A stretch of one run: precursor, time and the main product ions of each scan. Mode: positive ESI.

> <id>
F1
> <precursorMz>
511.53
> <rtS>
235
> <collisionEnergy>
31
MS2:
(177.06, 56)
(199.25, 29)
(207.51, 44)
(221.08, 85)
(229.64, 142)
(243.12, 41)
(251.70, 161)
(265.05, 63)
(273.46, 191)
(274.21, 31)
(295.11, 36)
(295.75, 124)
(309.03, 29)
(317.77, 91)
(339.47, 38)
(353.11, 29)
(361.64, 25)
(383.54, 26)
(405.31, 25)
(450.19, 29)
(458.74, 118)
(459.40, 31)
(471.95, 21)
(480.85, 118)
(493.74, 110)
(494.36, 999)
(502.84, 122)

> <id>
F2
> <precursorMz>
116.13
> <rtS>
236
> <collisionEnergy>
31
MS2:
(70.09, 999)
(84.05, 171)

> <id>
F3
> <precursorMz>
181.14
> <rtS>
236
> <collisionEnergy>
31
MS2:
(133.05, 602)
(134.13, 999)
(135.11, 239)
(148.96, 172)
(161.01, 25)
(162.03, 36)
(163.06, 44)

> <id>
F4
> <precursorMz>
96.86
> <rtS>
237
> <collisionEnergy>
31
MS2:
(55.31, 260)
(66.93, 85)
(68.58, 265)
(69.20, 999)
(79.12, 593)

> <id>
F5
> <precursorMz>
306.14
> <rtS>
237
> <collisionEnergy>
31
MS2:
(146.02, 31)
(201.11, 49)
(228.20, 55)
(242.15, 50)
(260.13, 83)
(270.12, 29)
(288.13, 999)
(289.12, 91)

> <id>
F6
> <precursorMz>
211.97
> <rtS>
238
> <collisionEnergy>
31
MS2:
(105.03, 74)
(109.09, 70)
(119.07, 56)
(125.20, 54)
(127.19, 54)
(141.25, 104)
(146.93, 56)
(149.07, 668)
(150.10, 106)
(151.22, 119)
(152.20, 89)
(153.06, 79)
(165.15, 167)
(166.09, 242)
(167.08, 121)
(169.11, 156)
(170.08, 54)
(175.16, 110)
(177.10, 61)
(179.10, 212)
(180.07, 149)
(181.08, 116)
(183.09, 265)
(184.16, 109)
(185.15, 77)
(193.10, 999)
(194.09, 690)
(195.16, 300)

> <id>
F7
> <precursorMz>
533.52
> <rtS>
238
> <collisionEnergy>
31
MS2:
(177.10, 77)
(199.11, 43)
(207.55, 51)
(221.09, 95)
(229.65, 159)
(243.10, 79)
(251.59, 207)
(265.10, 64)
(273.57, 156)
(294.99, 35)
(295.69, 162)
(309.07, 41)
(317.50, 100)
(339.64, 47)
(353.03, 29)
(361.57, 31)
(383.52, 29)
(427.61, 33)
(449.57, 33)
(471.58, 43)
(472.28, 38)
(480.72, 137)
(481.44, 42)
(494.29, 33)
(502.85, 167)
(515.75, 157)
(516.36, 999)
(524.74, 91)

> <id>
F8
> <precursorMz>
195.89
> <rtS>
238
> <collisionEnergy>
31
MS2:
(89.18, 29)
(133.13, 41)
(134.29, 38)
(135.13, 46)
(137.16, 42)
(138.12, 26)
(149.13, 28)
(150.12, 67)
(151.09, 32)
(153.10, 23)
(154.07, 107)
(163.19, 325)
(164.00, 999)
(167.14, 24)
(168.09, 27)
(177.10, 121)
(178.05, 103)
(179.09, 45)

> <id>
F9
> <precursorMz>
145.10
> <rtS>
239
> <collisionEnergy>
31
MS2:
(85.11, 999)
(86.09, 59)
(99.08, 44)
(103.17, 54)
(127.07, 513)

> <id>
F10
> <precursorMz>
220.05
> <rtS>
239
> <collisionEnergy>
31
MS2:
(90.09, 25)
(126.14, 277)
(127.22, 38)
(173.09, 39)
(174.10, 24)
(175.27, 31)
(176.16, 28)
(177.18, 33)
(178.20, 25)
(183.91, 30)
(187.08, 29)
(188.08, 33)
(189.03, 25)
(191.12, 47)
(192.07, 52)
(201.20, 277)
(202.16, 999)
(203.11, 717)
(205.24, 23)

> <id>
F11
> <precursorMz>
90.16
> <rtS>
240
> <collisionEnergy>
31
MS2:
(60.46, 29)
(61.95, 320)
(72.07, 999)
(73.09, 64)

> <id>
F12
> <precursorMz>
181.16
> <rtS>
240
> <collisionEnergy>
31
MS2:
(132.31, 47)
(133.16, 618)
(134.16, 999)
(135.12, 238)
(148.94, 147)
(160.86, 24)
(162.02, 47)
(163.13, 60)

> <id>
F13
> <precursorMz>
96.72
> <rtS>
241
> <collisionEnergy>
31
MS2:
(55.29, 337)
(67.04, 65)
(69.14, 999)
(70.41, 75)
(79.11, 721)

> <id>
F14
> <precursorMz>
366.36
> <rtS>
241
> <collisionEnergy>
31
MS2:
(246.22, 22)
(264.25, 94)
(292.22, 50)
(293.26, 75)
(305.30, 48)
(320.33, 999)
(321.31, 205)
(322.28, 66)

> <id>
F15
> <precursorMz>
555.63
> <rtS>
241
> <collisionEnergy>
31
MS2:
(177.06, 65)
(199.20, 42)
(207.53, 40)
(221.02, 126)
(228.98, 29)
(229.67, 128)
(243.03, 56)
(251.65, 156)
(265.03, 78)
(273.70, 197)
(295.57, 144)
(308.99, 59)
(317.39, 66)
(339.37, 37)
(353.00, 43)
(383.52, 41)
(405.22, 42)
(427.44, 33)
(449.73, 37)
(471.55, 48)
(493.54, 59)
(494.43, 37)
(502.97, 165)
(515.97, 36)
(524.30, 38)
(524.99, 179)
(537.54, 72)
(538.35, 999)

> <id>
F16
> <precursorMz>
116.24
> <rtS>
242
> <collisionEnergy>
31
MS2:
(70.12, 999)
(84.15, 162)

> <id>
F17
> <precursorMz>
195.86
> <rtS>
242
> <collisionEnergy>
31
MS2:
(89.14, 32)
(133.12, 29)
(134.17, 52)
(135.11, 50)
(136.13, 23)
(137.16, 65)
(138.21, 23)
(149.19, 48)
(150.12, 39)
(151.14, 53)
(153.12, 34)
(154.08, 120)
(163.17, 305)
(164.01, 999)
(167.10, 37)
(168.19, 32)
(177.05, 133)
(178.07, 146)
(178.99, 36)

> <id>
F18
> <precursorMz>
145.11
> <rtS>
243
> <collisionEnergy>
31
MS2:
(85.12, 999)
(86.09, 60)
(99.09, 43)
(103.15, 41)
(127.03, 532)

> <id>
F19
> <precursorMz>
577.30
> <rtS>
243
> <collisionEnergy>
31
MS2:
(177.01, 77)
(199.06, 51)
(207.51, 74)
(221.06, 176)
(229.56, 140)
(243.07, 103)
(251.46, 223)
(252.16, 39)
(265.10, 111)
(273.61, 256)
(295.49, 155)
(309.08, 64)
(316.86, 37)
(317.54, 88)
(339.63, 47)
(353.29, 41)
(361.78, 36)
(397.04, 38)
(427.62, 45)
(449.36, 33)
(471.32, 55)
(493.37, 38)
(502.83, 36)
(515.89, 92)
(524.84, 203)
(546.85, 250)
(559.64, 119)
(560.38, 999)

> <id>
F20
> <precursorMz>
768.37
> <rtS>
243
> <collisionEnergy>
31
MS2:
(399.23, 81)
(422.37, 36)
(512.34, 46)
(521.50, 521)
(525.33, 32)
(555.29, 143)
(568.90, 39)
(574.58, 283)
(575.41, 153)
(577.99, 371)
(579.15, 126)
(622.54, 131)
(631.36, 999)
(632.36, 61)
(643.29, 36)
(683.40, 61)
(700.96, 41)
(707.31, 291)
(708.29, 109)
(718.57, 43)
(723.57, 35)
(724.66, 249)
(730.12, 63)
(745.33, 41)
(746.57, 33)
(750.37, 59)
(754.54, 40)
(756.57, 133)

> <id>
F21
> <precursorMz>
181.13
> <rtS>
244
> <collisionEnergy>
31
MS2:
(132.22, 44)
(133.15, 648)
(134.12, 999)
(135.08, 240)
(148.98, 145)
(161.01, 26)
(162.05, 45)
(163.10, 60)

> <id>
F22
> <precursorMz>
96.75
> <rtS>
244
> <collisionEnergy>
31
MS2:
(55.15, 445)
(67.08, 63)
(69.11, 999)
(79.13, 611)

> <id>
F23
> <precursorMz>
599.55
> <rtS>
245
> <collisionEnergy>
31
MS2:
(177.05, 98)
(199.00, 59)
(207.55, 75)
(221.09, 275)
(229.61, 284)
(243.29, 155)
(251.62, 358)
(265.03, 158)
(273.57, 310)
(295.15, 86)
(295.79, 170)
(309.05, 103)
(317.74, 136)
(339.39, 87)
(353.13, 64)
(361.54, 69)
(383.79, 61)
(427.46, 64)
(449.57, 57)
(471.62, 59)
(493.48, 54)
(515.55, 57)
(538.19, 91)
(546.80, 327)
(560.21, 72)
(568.81, 318)
(582.11, 999)
(582.78, 366)

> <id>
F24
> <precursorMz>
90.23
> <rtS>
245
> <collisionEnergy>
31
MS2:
(58.30, 24)
(60.51, 21)
(61.84, 367)
(72.09, 999)
(73.21, 85)

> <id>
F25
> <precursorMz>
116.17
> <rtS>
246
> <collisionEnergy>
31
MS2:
(70.10, 999)
(84.04, 182)

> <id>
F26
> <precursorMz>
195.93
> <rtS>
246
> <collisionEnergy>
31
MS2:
(89.17, 21)
(133.14, 22)
(134.14, 637)
(135.16, 458)
(136.14, 93)
(137.16, 51)
(138.23, 26)
(149.14, 26)
(151.10, 120)
(152.13, 26)
(153.15, 23)
(154.06, 68)
(163.29, 203)
(163.98, 999)
(167.08, 31)
(168.17, 31)
(177.10, 102)
(178.08, 92)
(179.12, 31)
(181.54, 23)

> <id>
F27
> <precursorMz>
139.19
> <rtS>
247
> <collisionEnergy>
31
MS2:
(69.08, 999)
(70.07, 21)
(83.13, 102)
(95.13, 54)
(97.19, 49)
(107.02, 33)
(121.09, 270)
(139.12, 46)

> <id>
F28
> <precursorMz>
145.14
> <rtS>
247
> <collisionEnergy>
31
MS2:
(85.10, 999)
(86.10, 61)
(99.09, 34)
(103.18, 51)
(127.07, 480)

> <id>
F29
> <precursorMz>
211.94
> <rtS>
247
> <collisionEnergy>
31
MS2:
(119.15, 40)
(147.10, 23)
(149.14, 101)
(150.13, 28)
(151.10, 49)
(160.09, 43)
(165.16, 31)
(166.20, 29)
(167.08, 20)
(169.23, 22)
(175.22, 29)
(179.11, 43)
(180.15, 27)
(183.09, 45)
(184.20, 27)
(193.07, 243)
(194.16, 143)
(195.16, 999)

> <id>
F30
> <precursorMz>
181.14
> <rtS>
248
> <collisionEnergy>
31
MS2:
(132.19, 42)
(133.12, 582)
(134.12, 999)
(135.11, 253)
(148.97, 195)
(162.03, 37)
(163.07, 40)

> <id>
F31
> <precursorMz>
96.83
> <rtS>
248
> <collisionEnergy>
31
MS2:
(55.10, 999)
(56.23, 47)
(67.27, 37)
(68.23, 132)
(69.23, 697)
(79.14, 764)
(97.05, 340)

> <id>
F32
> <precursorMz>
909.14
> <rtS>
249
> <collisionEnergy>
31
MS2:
(538.04, 274)
(541.40, 31)
(579.30, 58)
(624.23, 34)
(624.88, 24)
(637.07, 261)
(637.87, 44)
(670.38, 20)
(690.02, 22)
(693.52, 43)
(694.42, 20)
(707.17, 158)
(708.35, 49)
(723.51, 71)
(738.66, 338)
(739.45, 40)
(794.92, 129)
(795.54, 142)
(825.22, 26)
(834.89, 555)
(840.04, 25)
(840.75, 999)
(841.87, 41)
(842.67, 23)
(891.38, 22)

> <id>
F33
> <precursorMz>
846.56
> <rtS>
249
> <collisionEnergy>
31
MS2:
(537.88, 731)
(616.24, 181)
(637.11, 343)
(637.84, 344)
(717.52, 181)
(743.63, 181)
(751.53, 199)
(763.91, 327)
(764.64, 181)
(777.03, 218)
(779.20, 181)
(780.09, 351)
(789.74, 351)
(790.52, 220)
(794.41, 999)
(795.28, 325)
(796.36, 186)
(797.11, 174)
(815.06, 272)
(823.29, 233)
(824.59, 314)
(827.13, 230)
(828.34, 285)
(829.36, 424)
(830.31, 615)
(832.41, 478)
(833.33, 244)
(834.20, 269)

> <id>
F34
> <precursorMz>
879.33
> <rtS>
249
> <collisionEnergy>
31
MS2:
(411.17, 268)
(437.03, 200)
(637.53, 229)
(670.52, 294)
(717.18, 286)
(734.75, 267)
(758.68, 368)
(766.04, 201)
(785.57, 196)
(788.26, 253)
(796.10, 250)
(814.49, 193)
(819.89, 253)
(827.23, 216)
(841.69, 247)
(845.76, 207)
(853.18, 358)
(854.51, 441)
(855.81, 315)
(857.98, 253)
(859.02, 365)
(859.82, 358)
(860.69, 822)
(861.50, 488)
(862.75, 705)
(864.28, 999)
(866.07, 277)
(867.03, 295)

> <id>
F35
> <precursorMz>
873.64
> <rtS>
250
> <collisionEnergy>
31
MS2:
(625.65, 57)
(631.19, 159)
(672.72, 57)
(679.68, 240)
(707.25, 216)
(724.34, 84)
(725.51, 56)
(726.30, 82)
(735.93, 439)
(736.59, 172)
(762.12, 249)
(796.86, 74)
(800.05, 101)
(805.79, 535)
(816.61, 59)
(820.77, 87)
(824.33, 51)
(829.92, 999)
(831.29, 96)
(834.40, 51)
(835.54, 55)
(836.38, 279)
(846.04, 117)
(846.96, 82)
(849.08, 584)
(853.55, 59)
(855.39, 97)
(858.49, 79)

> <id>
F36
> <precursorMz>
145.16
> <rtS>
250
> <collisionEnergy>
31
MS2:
(85.11, 999)
(86.18, 68)
(99.09, 46)
(103.16, 46)
(127.06, 522)

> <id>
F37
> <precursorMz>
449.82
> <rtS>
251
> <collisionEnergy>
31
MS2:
(320.50, 20)
(438.25, 999)

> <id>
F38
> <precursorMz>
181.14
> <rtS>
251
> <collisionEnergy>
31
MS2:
(132.20, 35)
(133.10, 592)
(134.11, 999)
(135.11, 241)
(148.98, 186)
(161.08, 23)
(162.06, 36)
(163.09, 44)

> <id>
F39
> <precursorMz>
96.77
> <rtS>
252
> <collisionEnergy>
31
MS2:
(55.20, 336)
(69.12, 999)
(69.95, 69)
(79.08, 564)

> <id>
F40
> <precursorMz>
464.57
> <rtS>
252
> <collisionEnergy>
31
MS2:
(453.03, 999)

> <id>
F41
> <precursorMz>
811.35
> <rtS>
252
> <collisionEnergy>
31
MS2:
(444.48, 24)
(461.26, 31)
(494.90, 130)
(587.14, 22)
(594.36, 73)
(634.21, 27)
(643.77, 75)
(652.53, 31)
(657.38, 33)
(671.85, 27)
(675.35, 48)
(680.95, 54)
(681.91, 24)
(721.59, 27)
(730.45, 44)
(731.27, 21)
(739.25, 43)
(739.89, 52)
(745.63, 999)
(747.14, 41)
(778.91, 42)
(779.70, 58)
(790.99, 22)
(795.27, 128)
(797.28, 29)
(798.18, 36)
(799.86, 42)
(801.89, 65)

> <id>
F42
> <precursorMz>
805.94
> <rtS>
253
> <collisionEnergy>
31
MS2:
(512.38, 41)
(555.34, 21)
(574.72, 35)
(578.07, 139)
(631.40, 182)
(634.60, 128)
(707.15, 66)
(718.61, 21)
(724.48, 195)
(744.40, 29)
(745.45, 30)
(752.96, 35)
(756.39, 63)
(762.23, 999)
(763.65, 32)

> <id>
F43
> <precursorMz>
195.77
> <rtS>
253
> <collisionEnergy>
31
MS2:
(89.15, 45)
(132.98, 68)
(134.06, 113)
(135.11, 84)
(136.16, 33)
(137.11, 122)
(138.13, 55)
(139.12, 27)
(149.13, 72)
(150.07, 52)
(151.08, 99)
(152.05, 21)
(153.12, 65)
(154.15, 243)
(159.14, 25)
(161.05, 22)
(163.19, 331)
(163.97, 999)
(165.14, 24)
(167.16, 64)
(168.16, 63)
(177.06, 248)
(178.07, 254)
(179.05, 67)

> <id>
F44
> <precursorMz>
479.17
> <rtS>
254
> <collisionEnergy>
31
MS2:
(335.18, 20)
(467.68, 999)

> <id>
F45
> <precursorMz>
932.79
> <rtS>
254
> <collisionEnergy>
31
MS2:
(538.03, 156)
(579.22, 37)
(637.10, 334)
(638.09, 22)
(660.58, 23)
(690.29, 26)
(693.82, 45)
(707.21, 157)
(708.42, 36)
(738.62, 448)
(739.43, 24)
(759.43, 34)
(795.07, 164)
(852.87, 29)
(858.82, 423)
(864.68, 999)
(866.29, 29)

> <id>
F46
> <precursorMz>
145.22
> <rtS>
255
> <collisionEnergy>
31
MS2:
(85.08, 999)
(86.08, 64)
(99.11, 46)
(103.10, 45)
(127.06, 584)

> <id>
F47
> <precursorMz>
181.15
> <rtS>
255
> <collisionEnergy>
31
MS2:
(132.35, 45)
(133.17, 630)
(134.13, 999)
(135.11, 246)
(136.20, 21)
(149.04, 183)
(160.89, 25)
(161.99, 39)
(163.02, 48)

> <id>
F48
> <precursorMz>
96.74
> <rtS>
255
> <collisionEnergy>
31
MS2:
(55.17, 378)
(67.91, 102)
(69.06, 999)
(79.04, 398)
(96.34, 160)

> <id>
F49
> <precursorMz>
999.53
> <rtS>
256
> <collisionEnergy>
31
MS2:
(542.36, 36)
(557.78, 48)
(803.45, 37)
(806.51, 22)
(870.64, 27)
(872.10, 21)
(875.93, 95)
(888.40, 31)
(912.05, 53)
(917.95, 141)
(923.77, 34)
(932.52, 595)
(933.85, 33)
(934.60, 69)
(935.89, 50)
(949.62, 241)
(955.49, 999)
(956.42, 59)
(957.46, 24)
(983.65, 22)

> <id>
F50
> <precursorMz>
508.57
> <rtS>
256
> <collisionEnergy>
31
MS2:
(221.15, 33)
(229.52, 20)
(251.66, 38)
(273.50, 28)
(305.98, 30)
(320.58, 31)
(335.18, 34)
(349.75, 37)
(379.01, 21)
(487.95, 21)
(497.06, 999)

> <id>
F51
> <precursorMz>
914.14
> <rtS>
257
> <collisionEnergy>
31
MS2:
(714.32, 27)
(731.31, 46)
(770.78, 30)
(775.16, 39)
(830.29, 27)
(831.63, 58)
(851.87, 24)
(856.25, 82)
(861.42, 28)
(876.61, 137)
(877.81, 42)
(881.11, 862)
(882.22, 28)
(884.09, 32)
(884.69, 999)
(885.80, 35)
(898.41, 57)

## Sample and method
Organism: Rattus norvegicus
Acquired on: Thermo Q Exactive Orbitrap
Study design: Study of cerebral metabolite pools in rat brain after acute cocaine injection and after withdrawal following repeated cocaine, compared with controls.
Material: brain tissue
Method: positive mode, reversed phase C18-PFP
Sample: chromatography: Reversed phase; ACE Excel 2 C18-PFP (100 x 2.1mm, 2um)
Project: Cocaine administration and withdrawal
